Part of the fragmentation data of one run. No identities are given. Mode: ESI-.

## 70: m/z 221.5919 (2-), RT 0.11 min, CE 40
70.827 52.3; 88.752 53.1; 93.756 53.3; 101.024 75.8; 126.155 52.0; 206.129 100.0; 218.091 77.7; 300.978 53.5; 388.515 64.7; 433.195 57.3

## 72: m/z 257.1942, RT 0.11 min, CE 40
104.895 13.7; 216.843 100.0; 241.167 17.6; 247.188 16.4

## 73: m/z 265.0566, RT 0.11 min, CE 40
80.941 29.2; 148.863 27.6; 168.937 27.4; 221.204 67.3; 221.231 100.0

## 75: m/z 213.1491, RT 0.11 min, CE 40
87.008 50.7; 98.914 36.5; 151.076 44.6; 169.055 47.9; 213.151 100.0

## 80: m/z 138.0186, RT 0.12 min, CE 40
50.923 85.2; 75.163 100.0; 76.142 95.3

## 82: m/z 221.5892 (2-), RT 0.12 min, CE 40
60.516 13.8; 62.378 20.3; 75.008 13.6; 99.739 15.8; 101.024 14.4; 199.704 14.7; 206.129 37.3; 218.071 100.0; 300.974 22.4; 301.009 26.7

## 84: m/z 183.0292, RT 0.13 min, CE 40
84.021 29.0; 85.029 25.7; 99.008 31.0; 111.045 25.6; 121.066 25.0; 123.044 32.0; 139.076 41.4; 152.983 26.4; 168.007 72.2; 183.031 100.0

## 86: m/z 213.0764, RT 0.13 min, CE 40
50.949 51.4; 99.909 63.8; 160.192 55.8; 213.079 100.0

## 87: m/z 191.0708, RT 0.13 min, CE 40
51.537 39.0; 55.409 38.0; 58.563 41.3; 62.383 45.7; 74.654 40.1; 118.673 42.5; 191.073 100.0

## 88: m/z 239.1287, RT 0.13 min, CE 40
216.767 100.0; 223.030 52.2; 239.130 77.9

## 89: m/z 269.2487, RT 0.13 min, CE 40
50.932 25.0; 216.750 40.2; 269.252 100.0

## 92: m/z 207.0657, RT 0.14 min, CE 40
101.006 17.3; 118.058 16.4; 145.103 17.8; 161.045 100.0; 192.043 17.7; 207.068 55.0

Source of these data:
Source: Triticum aestivum
Instrument: Thermo Q Exactive HF-X Orbitrap
Preparation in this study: Grains (100 mg) ground in liquid nitrogen, extracted with 80% methanol, diluted to 53% methanol. Hypersil Gold C18 column, 12-min gradient, Q Exactive HF-X, positive and negative polarity.
This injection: strain: Zhoumai 22; extract: 80% methanol; material: grain; method: negative polarity, C18; cultivar: ZM22
Study: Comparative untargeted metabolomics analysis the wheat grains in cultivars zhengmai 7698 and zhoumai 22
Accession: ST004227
